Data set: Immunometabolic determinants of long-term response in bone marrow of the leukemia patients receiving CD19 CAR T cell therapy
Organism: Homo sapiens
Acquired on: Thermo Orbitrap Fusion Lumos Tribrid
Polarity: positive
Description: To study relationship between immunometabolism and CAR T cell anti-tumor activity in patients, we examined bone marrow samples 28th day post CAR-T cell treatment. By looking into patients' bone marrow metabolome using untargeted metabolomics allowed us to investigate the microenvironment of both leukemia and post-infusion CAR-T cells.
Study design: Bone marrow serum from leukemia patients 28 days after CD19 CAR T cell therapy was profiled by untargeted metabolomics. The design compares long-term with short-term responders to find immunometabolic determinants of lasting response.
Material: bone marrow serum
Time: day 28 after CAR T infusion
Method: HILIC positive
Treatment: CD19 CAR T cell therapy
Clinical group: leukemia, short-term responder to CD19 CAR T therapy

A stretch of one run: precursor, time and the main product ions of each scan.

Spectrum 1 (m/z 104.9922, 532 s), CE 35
High, 20-100%: [44.0493	45.0334	45.9924	54.9631	58.0650	60.0806	95.0489]

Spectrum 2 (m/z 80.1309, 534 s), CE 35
High, 20-100%: [44.0462	60.0743	62.0884]
Mid, 5-20%: [42.0416	47.0335	48.0744	61.0917	69.0387]

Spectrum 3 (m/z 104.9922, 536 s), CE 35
High, 20-100%: [44.0493	51.0227	58.0649	60.0806	64.0156	84.0825	95.0487]

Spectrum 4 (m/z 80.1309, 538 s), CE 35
High, 20-100%: [44.0462	60.0743	62.0884]
Mid, 5-20%: [42.0417	61.0918]

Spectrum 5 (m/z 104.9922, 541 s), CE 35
High, 20-100%: [44.0493	45.0333	49.0593	51.0227	58.0650	60.0805	64.0156	73.9944	77.0383	90.0602	95.0488	100.0298]

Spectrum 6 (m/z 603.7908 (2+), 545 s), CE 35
High, 20-100%: [120.0806	284.0875	445.2512	574.2935	603.7905	645.3303	646.3331	758.4138]
Mid, 5-20%: [86.0963	88.0391	158.0922	169.0605	175.1188	233.1647	235.1076	302.0981	370.1604	388.2300	403.1609	421.1717	431.1557	446.2540	449.1662	516.2444	544.2394	562.2498	575.2961	615.2761	759.4163]
Low, 0-5%: [102.0548	243.1451	428.2248	534.2548	594.7848	633.2866	905.4805]

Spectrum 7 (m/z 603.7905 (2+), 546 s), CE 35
High, 20-100%: [120.0803	175.1185	284.0871	302.0976	445.2509	446.2537	574.2928	575.2951	645.3299	646.3322	647.3342	758.4152	759.4149]
Mid, 5-20%: [86.0960	88.0389	102.0546	121.0836	158.0919	169.0602	178.2843	201.0863	233.1647	235.1072	243.1451	285.0901	303.1013	403.1600	404.1639	421.1708	422.1740	431.1554	432.1579	447.2567	544.2389	545.2430	562.2488]

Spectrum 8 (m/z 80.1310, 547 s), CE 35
High, 20-100%: [44.0462	60.0743	62.0884]
Mid, 5-20%: [49.9448	58.0574]

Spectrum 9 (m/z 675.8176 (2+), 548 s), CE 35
High, 20-100%: [445.2514	645.3307	675.8174	758.4146]
Mid, 5-20%: [102.0547	120.0805	145.0605	175.1187	187.0711	274.1029	428.1405	446.1514	574.2938	646.3339	666.8123	667.3140	706.3038	759.4175	905.4831	906.4850	1077.5295]
Low, 0-5%: [117.0656	158.0922	169.0605	178.2904	244.0925	284.0874	410.1305	446.2540	575.2100	575.2963	593.2197	688.2925	777.3408	1020.5092	1078.5322]

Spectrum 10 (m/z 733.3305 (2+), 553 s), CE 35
High, 20-100%: [445.2518	574.2941	645.3312	733.3311	758.4149]
Mid, 5-20%: [120.0806	175.0713	175.1189	185.0557	187.0712	242.0772	389.1303	561.1788	632.3018	646.3340	708.2469	724.3262	724.8279	759.4177	821.3306	905.4826	906.4856	1020.5093	1077.5302	1078.5332]
Low, 0-5%: [102.0548	130.0497	159.0763	203.0661	244.0927	284.0876	388.2303	446.2544	575.2968	632.8036	892.3673]

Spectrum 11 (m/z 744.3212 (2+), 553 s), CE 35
High, 20-100%: [744.3226]
Mid, 5-20%: [686.8082]
Low, 0-5%: [116.0704	120.0807	158.0923	175.0713	175.1189	185.0556	242.0772	396.1489	407.2012	411.1122	445.2515	468.1333	511.1756	550.2606	583.1602	687.3096	725.3589	735.3181	735.8135	736.3117	867.4318	905.4819	906.4849]

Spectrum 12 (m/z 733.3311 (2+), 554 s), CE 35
High, 20-100%: [120.0806	175.0712	175.1189	185.0556	187.0712	242.0770	445.2513	446.2542	574.2940	575.2964	632.8027	645.3306	646.3335	724.8267	725.3279	734.8348	758.4143	759.4171	905.4818	906.4858	1078.5325]
Mid, 5-20%: [102.0547	203.0660	244.0927	389.1298	561.1782	633.3036	647.3356	708.2467	709.2487	760.4191	821.3297	822.3331	1021.5111	1077.5284	1079.5352]

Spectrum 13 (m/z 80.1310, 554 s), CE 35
High, 20-100%: [44.0462	60.0743	62.0884]
Mid, 5-20%: [42.0416	47.0450]

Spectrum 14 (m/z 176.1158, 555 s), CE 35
High, 20-100%: [60.0554	70.0648	71.0682]
Mid, 5-20%: [61.0524	61.0587	117.0736]
Low, 0-5%: [43.0289	55.0289	72.0806	73.0839	113.0899	116.0702	131.1002	150.8093	159.0954]

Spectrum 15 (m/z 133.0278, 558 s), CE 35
High, 20-100%: [70.0648]
Mid, 5-20%: [116.0701]
Low, 0-5%: [115.0861]

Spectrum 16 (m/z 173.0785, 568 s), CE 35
High, 20-100%: [57.0700	70.0649	86.0961	90.8981	123.9478	158.1364	173.0778]

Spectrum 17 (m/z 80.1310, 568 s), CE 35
High, 20-100%: [44.0462	60.0743	62.0884]
Mid, 5-20%: [46.0266	48.0743	53.0384]

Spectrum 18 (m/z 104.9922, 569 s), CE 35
High, 20-100%: [41.9292	44.0493	50.9941	58.0650	77.0383	95.0487]

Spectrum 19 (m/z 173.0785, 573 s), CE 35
High, 20-100%: [44.0494	78.0914	78.9870	79.0949	84.0438	86.0963	101.0592	173.0779]
Mid, 5-20%: [77.9778]

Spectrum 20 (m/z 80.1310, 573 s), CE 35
High, 20-100%: [44.0462	60.0743	62.0884]
Mid, 5-20%: [42.0416	48.0744	53.9183]

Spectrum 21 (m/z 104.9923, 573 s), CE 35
High, 20-100%: [44.0494	49.0530	58.0649	64.0155	77.0383	95.0487]

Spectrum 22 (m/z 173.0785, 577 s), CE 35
High, 20-100%: [67.0540	86.0963	173.0779]
Mid, 5-20%: [46.9761	55.0539	110.1319	161.8997]

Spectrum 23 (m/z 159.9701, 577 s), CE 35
High, 20-100%: [53.0367	55.0541	76.1107	82.0474	98.9458]

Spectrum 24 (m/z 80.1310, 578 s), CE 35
High, 20-100%: [44.0462	60.0743	62.0884]
Mid, 5-20%: [45.0526	47.0401	54.8988]

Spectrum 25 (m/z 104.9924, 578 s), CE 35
High, 20-100%: [58.0648	60.0805	61.0450	64.0156	77.0383	95.0489	103.0376]

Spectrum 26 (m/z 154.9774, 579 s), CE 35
High, 20-100%: [41.9350	43.0176	61.9396	67.0540	72.9369	81.0443	82.0524	82.1027	83.0600	83.8887	110.0710]

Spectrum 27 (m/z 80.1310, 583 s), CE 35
High, 20-100%: [44.0462	62.0884]
Mid, 5-20%: [54.9580	56.0688	60.0744]

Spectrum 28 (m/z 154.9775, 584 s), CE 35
High, 20-100%: [42.9947	43.0177	45.9765	55.0541	57.0636	67.0540	72.9369	74.0751	110.0710]

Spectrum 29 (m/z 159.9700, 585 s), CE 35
High, 20-100%: [44.4411	56.1549	64.3389	68.4348	72.1978	80.3402	89.3768	94.7865	100.1533	142.4094	147.2030	149.4433	149.5954	149.6062	149.6186	149.6293]

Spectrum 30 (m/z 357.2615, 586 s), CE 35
High, 20-100%: [98.9750	116.9854	357.2604]
Mid, 5-20%: [64.0439	77.9608	79.9840	92.0896	112.1235	134.9961	154.9688	285.1198	342.9870]

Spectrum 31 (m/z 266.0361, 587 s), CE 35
High, 20-100%: [48.9151	54.9243	74.9765	88.0752	119.0186	121.0645	149.0957	150.0994	154.0555	192.9297	220.0209	221.0150	240.8455	261.0299]

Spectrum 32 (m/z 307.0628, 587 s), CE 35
High, 20-100%: [177.0090	219.0196	243.0195	261.0300]
Mid, 5-20%: [101.0080	119.0185	158.9984	201.0089	225.0089	284.0460]
Low, 0-5%: [82.9975	140.9879	182.9984	199.0298	217.0401	244.0210	262.0314	266.0355]

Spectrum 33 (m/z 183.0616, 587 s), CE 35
High, 20-100%: [101.0080	119.0185	124.0240	142.0345	160.0450]
Mid, 5-20%: [40.9871	42.0337	59.9300	82.9975	100.0240	118.0345	137.0290]
Low, 0-5%: [58.9976	82.0135	100.9565	118.9669	136.0451	165.0502]

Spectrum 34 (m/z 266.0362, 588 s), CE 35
High, 20-100%: [119.0186	180.0057	221.0155	222.0163	245.0321]
Mid, 5-20%: [67.0675	73.0282	102.0088	120.0194	137.0292	179.0054	240.0269]

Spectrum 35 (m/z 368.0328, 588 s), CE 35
High, 20-100%: [221.0153	243.0196	261.0301	345.0161]
Mid, 5-20%: [201.0091	203.0048	219.0196	225.0087	327.0054	363.0273]
Low, 0-5%: [57.0530	87.0437	101.0082	101.0595	119.0187	143.8604	158.9986	168.0162	177.0090	184.9951	262.0325	284.9975	303.0072]

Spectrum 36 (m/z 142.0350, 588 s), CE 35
High, 20-100%: [43.0177	50.9652	61.9276	94.9913	120.9792	121.0163	133.8311	134.1332]

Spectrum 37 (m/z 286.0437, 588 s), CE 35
High, 20-100%: [51.0298	80.9785	88.0404	119.0186	171.0059	179.0061	211.2592	219.0199	221.0158	222.0161	261.0287	263.0276]

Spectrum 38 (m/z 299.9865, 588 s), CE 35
High, 20-100%: [76.0378	89.0596	98.9750	156.0383	159.9558	160.8547	163.9773	199.2431	276.9691]

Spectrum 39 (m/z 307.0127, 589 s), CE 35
High, 20-100%: [177.0090	219.0196	243.0195	261.0300]
Mid, 5-20%: [101.0080	119.0185	158.9985	182.9984	201.0089	225.0087]
Low, 0-5%: [82.9974	98.9775	116.9876	140.9879	199.0295	217.0400	266.0356	284.0462]

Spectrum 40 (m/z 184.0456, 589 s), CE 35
High, 20-100%: [103.0056	121.0161	144.0322]
Mid, 5-20%: [50.0390	57.0695	61.0871	61.9468	101.9674	121.0278	139.0263	163.0269	163.0375]
